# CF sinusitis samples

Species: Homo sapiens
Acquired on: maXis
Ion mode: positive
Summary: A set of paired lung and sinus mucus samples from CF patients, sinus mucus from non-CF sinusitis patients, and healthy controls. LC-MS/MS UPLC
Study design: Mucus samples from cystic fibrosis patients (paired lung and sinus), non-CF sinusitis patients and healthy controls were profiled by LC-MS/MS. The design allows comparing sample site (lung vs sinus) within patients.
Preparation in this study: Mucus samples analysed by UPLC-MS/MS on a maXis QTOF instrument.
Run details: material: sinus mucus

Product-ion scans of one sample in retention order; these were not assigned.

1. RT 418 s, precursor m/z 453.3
ProductMz  Height
---------------------
133.1      13
166.1      13
221.1      15
259.0      14
316.9      14
320.9      13
362.9      14
366.9      13
372.1      15
374.9      13
376.9      17
392.4      13
395.2      13
406.8      13
420.2      14
427.3      15
435.3      16
453.3      100

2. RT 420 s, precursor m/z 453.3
ProductMz  Height
---------------------
133.1      21
195.1      22
249.6      20
264.3      23
268.9      23
296.9      20
347.5      24
354.9      23
365.9      20
367.4      24
372.9      20
392.9      25
416.1      22
428.2      19
430.2      20
451.3      22
453.2      41
453.3      100

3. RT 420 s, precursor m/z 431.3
ProductMz  Height
---------------------
102.1      12
131.1      13
139.5      14
198.1      16
301.7      18
303.2      15
311.3      56
330.9      16
336.9      13
340.9      12
352.4      14
353.8      14
354.0      12
366.9      18
387.0      13
429.3      100
431.3      85
431.3      23

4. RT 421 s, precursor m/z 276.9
ProductMz  Height
---------------------
116.0      34
134.9      100
157.0      32
210.9      35
212.9      33
218.9      32
229.9      32
230.9      38
231.0      62
231.4      35
232.9      36
236.9      32
237.9      34
240.4      33
251.1      32
253.9      45
260.9      33
273.1      34

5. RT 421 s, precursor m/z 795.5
ProductMz  Height
---------------------
117.1      8
171.1      9
184.1      10
186.3      8
261.0      8
263.1      12
323.2      8
438.2      10
442.3      8
507.3      8
510.3      10
533.8      11
534.8      10
622.8      10
672.2      11
686.8      9
736.5      8
795.5      100

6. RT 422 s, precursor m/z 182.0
ProductMz  Height
---------------------
98.0       45
102.0      100
115.0      49
116.9      86
121.0      66
122.9      37
124.9      30
127.0      47
134.0      58
134.9      43
135.9      47
140.0      50
141.0      52
146.0      39
153.0      50
159.0      29
177.0      96
182.0      39

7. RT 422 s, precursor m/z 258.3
ProductMz  Height
---------------------
159.0      44
169.0      51
190.1      58
191.4      53
191.9      51
192.4      59
198.9      85
199.9      67
200.9      100
216.9      78
218.9      86
230.9      80
231.9      45
232.9      44
234.9      74
235.0      54
236.9      74
253.0      72

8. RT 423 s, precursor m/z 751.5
ProductMz  Height
---------------------
108.0      7
184.1      10
227.0      7
310.2      9
398.9      6
462.3      7
571.8      6
578.7      7
623.8      6
626.9      7
641.0      6
662.7      8
667.9      6
683.1      8
702.7      8
747.6      8
751.5      100
751.6      6

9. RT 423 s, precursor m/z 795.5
ProductMz  Height
---------------------
117.1      10
134.1      14
184.1      19
234.5      18
302.2      16
428.9      13
437.2      16
577.8      11
595.8      13
600.7      14
604.3      16
606.6      20
621.0      13
621.7      11
653.8      15
699.8      11
725.6      12
795.5      100

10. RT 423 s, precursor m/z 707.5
ProductMz  Height
---------------------
121.1      6
184.1      53
202.6      7
220.9      6
267.1      8
290.6      9
328.2      10
353.9      5
392.1      8
418.9      5
455.3      6
460.8      6
544.8      6
549.3      5
608.7      7
618.7      9
642.8      6
707.5      100

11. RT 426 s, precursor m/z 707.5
ProductMz  Height
---------------------
86.1       10
112.7      10
127.5      12
184.1      63
185.1      7
255.0      8
284.1      10
362.3      8
460.8      7
522.3      9
535.3      9
551.7      10
569.0      8
576.8      8
668.7      8
705.5      7
705.6      7
707.5      100

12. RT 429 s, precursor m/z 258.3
ProductMz  Height
---------------------
116.9      21
121.0      21
158.9      23
164.0      26
170.1      23
189.9      24
198.9      36
199.9      23
200.9      52
214.4      23
218.9      39
222.9      28
230.9      26
235.0      22
235.9      25
237.0      100
237.9      27
248.9      21

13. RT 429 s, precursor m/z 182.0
ProductMz  Height
---------------------
99.9       45
102.0      29
116.9      23
117.9      35
122.9      40
124.1      38
134.9      70
135.1      34
141.0      100
145.0      37
159.0      48
161.0      38
175.0      41
177.0      34

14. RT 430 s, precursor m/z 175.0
ProductMz  Height
---------------------
107.0      44
114.9      48
116.9      39
120.9      47
121.0      49
122.9      37
134.9      63
135.0      63
139.0      28
141.0      46
144.1      42
145.5      59
157.0      54
159.0      100
171.0      58
175.0      45
175.1      53

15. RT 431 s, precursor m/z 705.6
ProductMz  Height
---------------------
161.1      14
184.1      100
185.1      15
197.1      13
205.1      23
227.0      15
259.7      18
269.3      17
339.3      19
513.8      13
574.5      14
581.1      14
583.4      14
589.9      13
604.8      14
613.1      14
644.0      15
644.8      13

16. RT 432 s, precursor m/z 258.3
ProductMz  Height
---------------------
101.0      30
147.9      33
158.9      30
163.0      35
179.0      35
194.9      28
195.9      35
198.9      69
200.9      52
200.9      32
201.9      42
216.9      55
218.9      100
228.9      30
231.9      34
234.9      49
236.9      63
252.9      36

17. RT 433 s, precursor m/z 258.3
ProductMz  Height
---------------------
98.0       44
136.9      44
166.9      44
175.4      37
184.9      44
185.1      39
187.4      51
198.9      63
200.9      58
201.4      42
210.9      38
213.0      42
216.9      42
218.9      98
230.9      49
234.9      100
237.0      90
255.0      50

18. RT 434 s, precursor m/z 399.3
ProductMz  Height
---------------------
163.0      11
199.0      10
217.1      12
278.9      11
287.3      9
290.9      12
292.9      14
302.9      10
311.3      12
321.2      9
321.4      12
342.2      9
352.4      9
355.2      9
357.9      9
371.9      11
374.2      11
399.3      100

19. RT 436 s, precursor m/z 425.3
ProductMz  Height
---------------------
129.1      100
152.5      76
159.5      55
221.1      55
240.9      67
251.1      57
260.9      71
274.9      79
296.2      63
302.9      63
312.9      57
316.2      71
335.2      72
343.2      55
358.2      60
360.9      57
376.8      56
416.8      67

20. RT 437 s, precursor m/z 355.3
ProductMz  Height
---------------------
165.1      50
171.0      38
212.9      61
216.1      36
218.9      35
224.9      43
250.9      38
252.9      35
256.9      42
275.9      57
281.2      41
283.2      36
294.9      39
301.5      48
316.2      39
320.9      40
321.1      39
355.3      100

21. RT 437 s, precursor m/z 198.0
ProductMz  Height
---------------------
116.9      34
120.9      29
122.9      55
124.8      30
134.9      41
138.9      71
140.0      32
141.0      56
151.0      58
157.0      56
158.0      32
159.0      54
162.0      28
165.0      32
175.0      100
177.0      96
177.0      31
188.0      35

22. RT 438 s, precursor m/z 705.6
ProductMz  Height
---------------------
134.9      12
147.1      29
149.1      12
181.7      14
183.2      16
184.1      100
184.2      11
185.1      25
199.1      15
245.2      14
340.3      12
364.3      11
461.0      14
516.3      11
520.8      12
534.8      12
550.8      12
599.8      15

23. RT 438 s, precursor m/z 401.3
ProductMz  Height
---------------------
97.1       43
123.0      45
123.0      41
137.1      45
181.0      41
243.9      60
264.9      42
289.9      51
301.1      54
308.2      62
310.2      65
312.9      61
317.2      42
345.2      47
359.1      45
369.9      61
399.3      100
399.4      48

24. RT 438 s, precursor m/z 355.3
ProductMz  Height
---------------------
119.1      46
153.0      46
165.1      47
212.9      100
216.9      60
218.9      48
230.9      92
248.9      60
249.1      47
258.9      46
268.9      64
284.2      53
287.6      61
294.9      52
296.9      47
312.9      55
313.9      47
355.3      74

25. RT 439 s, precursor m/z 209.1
ProductMz  Height
---------------------
104.1      60
114.9      52
125.9      53
126.0      49
132.0      49
134.1      49
141.0      54
143.0      62
144.0      91
154.1      54
159.0      100
171.0      64
177.0      61
178.5      60
180.0      58
180.9      55
192.9      54
209.2      62

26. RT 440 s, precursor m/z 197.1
ProductMz  Height
---------------------
93.1       23
118.9      20
121.0      20
121.1      20
138.0      17
139.0      59
141.0      42
153.0      19
157.0      56
157.3      21
158.0      23
159.0      42
174.9      20
175.0      100
177.0      19
181.1      21
195.0      21
197.1      25

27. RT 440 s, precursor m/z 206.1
ProductMz  Height
---------------------
114.9      14
117.0      41
126.0      100
133.0      56
134.0      30
134.0      21
143.0      37
145.0      43
147.9      43
153.9      19
157.0      15
165.5      39
176.9      13
178.9      34
182.0      49
183.4      42
185.0      37
194.0      37

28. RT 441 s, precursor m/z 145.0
ProductMz  Height
---------------------
70.8       48
104.0      49
105.1      27
106.0      35
106.0      48
116.0      58
120.1      54
120.9      32
122.0      81
122.0      39
124.0      52
124.0      75
125.0      51
132.1      52
134.0      34
134.0      100

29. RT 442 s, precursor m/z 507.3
ProductMz  Height
---------------------
134.1      6
154.1      7
193.1      7
265.9      7
287.1      6
323.2      7
344.2      7
359.2      10
360.6      7
367.0      7
384.0      6
446.9      8
448.8      6
465.4      6
489.3      6
505.2      6
505.4      7
507.3      100

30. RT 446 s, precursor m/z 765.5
ProductMz  Height
---------------------
184.1      40
233.2      22
287.1      19
363.9      25
380.7      24
413.3      26
475.3      25
502.8      26
516.8      19
559.8      19
572.2      28
592.3      30
620.2      21
644.2      30
670.2      20
695.2      21
696.2      21
765.5      100

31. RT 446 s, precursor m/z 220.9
ProductMz  Height
---------------------
96.9       39
101.9      36
108.1      39
122.9      38
132.9      36
134.9      60
159.0      100
160.9      41
162.0      29
164.5      42
169.0      30
171.0      45
177.0      41
178.1      44
191.0      40
195.0      36
201.0      43
212.9      36

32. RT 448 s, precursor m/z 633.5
ProductMz  Height
---------------------
103.1      6
133.1      7
133.1      15
184.1      8
252.2      9
303.2      6
383.1      8
452.8      7
503.8      8
514.4      6
520.3      7
520.8      8
536.4      6
548.9      9
593.2      9
606.1      7
631.4      8
633.5      100

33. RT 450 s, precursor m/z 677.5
ProductMz  Height
---------------------
101.1      22
133.1      26
145.1      21
165.1      25
184.1      41
187.1      22
188.1      40
228.0      25
302.1      19
345.2      51
377.2      19
495.9      20
521.3      28
538.0      26
568.8      20
587.1      29
591.4      20
677.5      100

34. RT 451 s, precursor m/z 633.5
ProductMz  Height
---------------------
159.0      10
175.1      13
203.1      15
217.1      9
221.7      13
373.2      9
376.2      11
387.2      10
406.9      10
420.9      17
427.2      10
464.8      11
478.7      9
490.3      10
505.4      10
522.3      10
567.8      11
633.5      100

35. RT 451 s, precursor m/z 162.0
ProductMz  Height
---------------------
101.9      35
107.0      22
116.9      34
117.1      23
125.8      4
132.1      30
134.0      47
134.1      48
135.1      100
145.1      31
146.1      38
147.1      40
148.0      14
148.1      42
149.1      41
153.0      34
153.1      29

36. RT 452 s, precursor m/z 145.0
ProductMz  Height
---------------------
101.9      18
104.0      67
104.0      54
106.0      24
106.0      100
116.9      25
119.0      15
120.1      20
122.0      68
122.0      21
123.0      21
124.0      32
124.0      24
125.0      27
125.0      16
132.0      24
134.0      44
139.0      20

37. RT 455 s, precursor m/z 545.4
ProductMz  Height
---------------------
152.1      11
214.1      8
215.1      8
227.5      12
250.2      10
261.2      8
324.9      7
353.3      7
368.5      12
375.3      7
388.9      7
395.5      10
444.9      8
448.0      7
472.8      9
505.1      9
543.4      10
545.4      100

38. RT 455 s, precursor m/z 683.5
ProductMz  Height
---------------------
131.1      20
184.1      33
273.8      21
300.9      22
353.3      100
354.3      20
375.2      18
455.2      17
472.1      18
499.4      18
532.8      19
543.4      17
559.8      20
566.0      18
599.8      20
641.1      31
644.1      18
676.7      19

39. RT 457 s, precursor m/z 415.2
ProductMz  Height
---------------------
109.1      25
125.0      25
162.1      32
184.1      26
224.0      26
230.6      28
253.7      30
258.9      26
261.7      33
295.2      49
296.2      37
313.2      65
314.2      32
331.2      100
336.9      33
369.4      30
413.3      88
415.3      49

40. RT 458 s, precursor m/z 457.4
ProductMz  Height
---------------------
150.5      3
161.0      3
167.0      4
234.2      4
271.6      4
274.9      3
295.2      13
296.2      3
313.2      20
314.2      6
315.2      3
326.8      4
331.2      16
332.2      6
365.4      3
369.2      4
379.2      3
457.4      100

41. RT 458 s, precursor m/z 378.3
ProductMz  Height
---------------------
131.0      26
151.1      25
184.1      27
225.5      29
228.0      34
230.9      30
246.9      23
258.9      22
293.2      67
310.9      23
311.2      100
312.2      49
315.9      26
329.2      57
331.2      23
334.9      25
365.2      22
373.9      27

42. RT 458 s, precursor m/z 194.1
ProductMz  Height
---------------------
92.1       14
95.1       27
95.1       24
99.0       21
101.0      28
107.1      23
109.1      34
113.0      15
121.0      32
125.0      29
131.0      100
134.0      22
143.0      17
145.0      24
149.0      18
153.0      30
153.0      27
171.0      17

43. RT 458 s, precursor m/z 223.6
ProductMz  Height
---------------------
99.0       12
101.9      13
109.1      7
113.0      24
123.1      8
127.0      8
130.0      6
131.0      100
131.0      7
137.1      7
144.0      14
149.0      47
157.6      7
159.9      7
165.9      9
166.9      6
167.9      7
171.0      6

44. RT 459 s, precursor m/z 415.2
ProductMz  Height
---------------------
113.0      9
131.0      8
251.1      7
270.1      5
288.6      5
295.2      73
296.2      23
297.2      5
307.2      6
313.2      75
314.2      10
331.2      100
332.2      11
333.2      6
349.2      6
354.3      5
413.3      41
415.3      11

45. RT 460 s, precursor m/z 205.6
ProductMz  Height
---------------------
83.0       9
99.0       17
101.0      15
105.0      8
107.1      8
109.1      15
113.0      28
124.0      8
124.1      8
131.0      100
133.0      14
134.0      8
135.0      28
137.0      8
149.0      37
151.1      9
154.1      8
184.0      9

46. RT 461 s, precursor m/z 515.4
ProductMz  Height
---------------------
231.1      12
231.6      3
239.2      2
313.2      2
350.3      100
350.8      43
351.3      13
351.8      5
352.3      4
353.3      2
359.3      5
359.8      4
370.8      4
387.2      4

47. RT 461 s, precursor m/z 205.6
ProductMz  Height
---------------------
88.5       16
93.1       11
95.1       12
99.0       15
105.0      12
113.0      35
119.0      13
129.0      12
131.0      100
133.0      13
138.0      13
145.0      13
149.0      34
174.1      12
175.0      11
184.1      13
186.3      11
189.9      13

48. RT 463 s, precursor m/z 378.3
ProductMz  Height
---------------------
187.1      39
240.9      48
244.9      42
247.1      39
258.9      39
263.2      40
274.9      41
276.9      55
295.2      44
295.2      38
310.0      67
311.2      100
311.3      41
312.9      53
313.9      44
328.9      41
332.9      38
336.8      39

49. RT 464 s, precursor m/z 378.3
ProductMz  Height
---------------------
216.9      46
226.0      45
242.9      88
258.9      54
274.9      45
276.9      43
283.4      63
291.9      46
293.2      54
294.9      100
299.2      45
302.9      52
303.9      44
310.9      43
311.2      72
314.9      43
329.2      44
334.2      43

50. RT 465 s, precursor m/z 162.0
ProductMz  Height
---------------------
88.9       52
116.0      30
120.1      82
122.9      44
134.1      100
135.1      89
146.1      33
148.1      56
149.1      40

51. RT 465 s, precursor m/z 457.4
ProductMz  Height
---------------------
123.0      11
137.1      14
224.0      14
241.1      10
254.5      11
274.9      10
292.9      10
305.2      12
311.8      9
313.2      12
314.6      11
331.2      10
343.2      13
344.2      9
385.5      16
387.3      10
394.8      10
457.4      100

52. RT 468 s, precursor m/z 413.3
ProductMz  Height
---------------------
121.1      15
184.1      13
224.1      14
229.1      15
229.1      15
249.9      19
270.1      17
274.9      15
293.2      15
294.9      13
300.9      13
313.2      26
316.9      14
339.2      19
367.2      14
372.3      13
374.8      15
413.3      100

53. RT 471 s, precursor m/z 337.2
ProductMz  Height
---------------------
129.0      25
141.0      27
159.1      35
163.1      33
165.0      47
167.9      26
171.0      28
207.1      31
261.0      26
263.1      26
272.1      24
276.9      45
288.9      27
294.9      26
297.2      28
319.2      59
321.2      25
337.2      100

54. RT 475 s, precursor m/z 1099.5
ProductMz  Height
---------------------
181.1      3
565.9      2
567.6      2
569.2      100
570.0      2
570.2      60
571.2      4
571.2      19
572.2      2
572.2      4
573.0      3
576.0      2
615.4      5
825.9      3
831.6      2
835.7      3
852.8      2
979.6      4

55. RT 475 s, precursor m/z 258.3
ProductMz  Height
---------------------
49.2       63
98.0       52
139.0      46
153.0      47
182.9      37
187.1      48
194.9      41
200.0      43
200.9      60
202.9      53
216.9      79
218.9      100
219.1      46
234.9      38
235.9      40
253.0      100
255.0      51
256.3      39

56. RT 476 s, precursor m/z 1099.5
ProductMz  Height
---------------------
390.1      3
553.3      7
563.2      3
569.2      100
569.5      3
570.2      58
571.2      27
572.2      6
573.5      3
674.8      4
854.4      6
872.7      4
935.6      4
941.7      3
955.2      3
996.6      6
999.3      3
1013.2     4

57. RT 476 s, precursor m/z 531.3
ProductMz  Height
---------------------
119.1      100
120.1      30
133.1      16
141.1      13
194.9      11
235.1      11
239.1      12
256.5      13
261.1      12
263.1      25
305.1      13
327.2      11
328.1      12
350.9      12
393.2      12
456.0      11
462.9      13
529.4      12

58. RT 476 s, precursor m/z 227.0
ProductMz  Height
---------------------
97.1       46
97.9       34
100.0      37
101.0      23
101.9      100
102.9      25
114.9      38
117.1      34
117.1      16
136.4      29
157.0      32
160.9      12
171.0      28
176.0      22
187.2      26
199.1      27
201.0      8
227.2      23

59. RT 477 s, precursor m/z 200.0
ProductMz  Height
---------------------
94.2       66
109.9      46
116.9      51
120.9      36
121.0      35
122.9      100
139.9      35
141.0      85
141.0      44
145.0      42
151.0      35
157.0      88
159.0      84
161.0      51
169.0      35
175.0      54
177.0      43
177.0      100

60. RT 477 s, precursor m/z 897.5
ProductMz  Height
---------------------
230.9      44
263.1      33
329.1      39
341.2      49
366.2      41
368.4      41
369.3      39
408.9      53
506.4      33
553.3      100
554.3      61
555.3      36
557.3      46
692.3      40
766.6      38
806.8      41
877.5      41
897.7      36

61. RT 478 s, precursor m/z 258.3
ProductMz  Height
---------------------
105.1      44
131.0      37
143.0      50
173.9      49
178.9      42
187.4      47
193.0      36
198.9      68
200.9      100
201.1      57
201.9      49
214.9      40
216.9      44
230.9      46
234.9      45
236.9      36
238.2      42
252.9      42

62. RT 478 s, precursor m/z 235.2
ProductMz  Height
---------------------
112.0      18
132.9      50
134.9      42
136.1      35
153.0      45
154.9      43
156.4      38
156.9      53
157.3      5
158.9      48
160.1      45
162.9      39
176.9      30
200.9      26
200.9      100
203.1      12
223.0      37
234.9      27

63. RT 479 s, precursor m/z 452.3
ProductMz  Height
---------------------
143.1      54
219.1      73
282.6      64
317.2      59
330.8      55
342.3      62
364.2      62
370.9      56
383.3      64
394.9      60
405.2      67
422.0      58
429.3      60
435.2      53
437.2      57
450.3      62
452.1      55
452.3      100

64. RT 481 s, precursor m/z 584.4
ProductMz  Height
---------------------
175.0      97
246.2      72
286.3      62
305.6      68
337.2      76
361.2      99
376.9      66
379.9      96
382.9      69
421.0      86
460.9      65
492.8      62
493.9      69
497.8      77
500.2      69
522.8      69
524.6      75
584.4      100

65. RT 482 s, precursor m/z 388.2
ProductMz  Height
---------------------
46.8       16
105.1      13
119.1      13
133.1      13
147.1      100
148.1      35
161.1      29
189.2      29
217.2      12
234.9      16
289.6      13
290.9      14
323.0      14
327.9      15
356.1      16
365.3      16
365.6      14
369.0      16

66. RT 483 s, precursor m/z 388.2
ProductMz  Height
---------------------
135.0      28
147.1      100
148.1      47
161.1      42
181.1      30
213.1      23
252.9      27
256.9      24
262.9      29
342.2      27
342.5      30
342.9      22
345.2      51
356.2      25
363.2      26
364.1      33
369.9      25
386.3      21

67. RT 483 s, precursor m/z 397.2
ProductMz  Height
---------------------
102.0      12
147.1      100
161.1      13
189.2      21
201.0      13
295.2      13
303.2      14
313.2      16
318.9      13
327.2      14
329.2      12
338.1      14
338.6      13
347.6      15
365.1      46
375.9      12
376.7      12
397.2      12

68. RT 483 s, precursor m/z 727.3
ProductMz  Height
---------------------
158.6      9
177.1      11
184.1      16
267.2      11
279.3      10
339.3      11
364.3      9
390.3      9
469.0      9
600.4      9
606.6      9
606.7      10
659.3      100
660.3      77
661.1      10
661.3      28
677.8      12
697.9      10

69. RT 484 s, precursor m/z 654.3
ProductMz  Height
---------------------
133.1      27
147.1      31
150.9      26
203.1      28
227.0      30
235.2      29
252.1      27
346.2      25
453.2      25
469.8      27
473.3      29
519.3      29
552.3      33
581.2      60
582.3      54
637.3      100
638.3      26
638.3      41

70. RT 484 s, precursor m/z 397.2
ProductMz  Height
---------------------
105.1      57
147.1      100
156.1      58
162.1      60
184.1      71
194.9      61
224.0      67
236.1      76
249.1      57
264.3      61
290.9      73
295.2      63
301.1      63
314.9      63
328.0      65
340.9      67
356.2      69
379.9      60

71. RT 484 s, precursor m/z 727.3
ProductMz  Height
---------------------
119.1      20
141.1      25
144.6      24
153.1      29
153.6      19
184.1      21
195.1      22
264.2      21
363.3      26
367.2      21
520.3      19
526.8      22
571.3      19
646.7      20
659.3      100
660.3      37
661.3      27
668.5      27

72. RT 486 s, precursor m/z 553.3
ProductMz  Height
---------------------
149.0      21
170.1      19
237.1      18
262.9      17
282.9      18
295.3      30
304.9      17
311.3      17
313.2      17
349.2      19
410.8      16
419.2      17
425.3      15
466.8      16
518.3      15
523.2      16
551.6      23
553.3      100

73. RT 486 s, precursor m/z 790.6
ProductMz  Height
---------------------
129.1      19
184.1      100
185.1      28
195.1      22
208.1      19
268.1      17
323.2      18
437.2      17
507.2      20
571.2      18
605.5      66
606.6      29
607.6      25
662.8      17
690.2      23
690.4      20
705.2      18
725.6      17

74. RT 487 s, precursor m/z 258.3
ProductMz  Height
---------------------
140.9      28
171.0      34
176.9      44
188.1      33
198.9      100
214.9      28
215.0      28
216.9      40
224.9      32
232.9      35
234.9      39
235.0      38
235.9      40
236.9      30
243.0      45
253.0      43
255.0      36
256.0      34
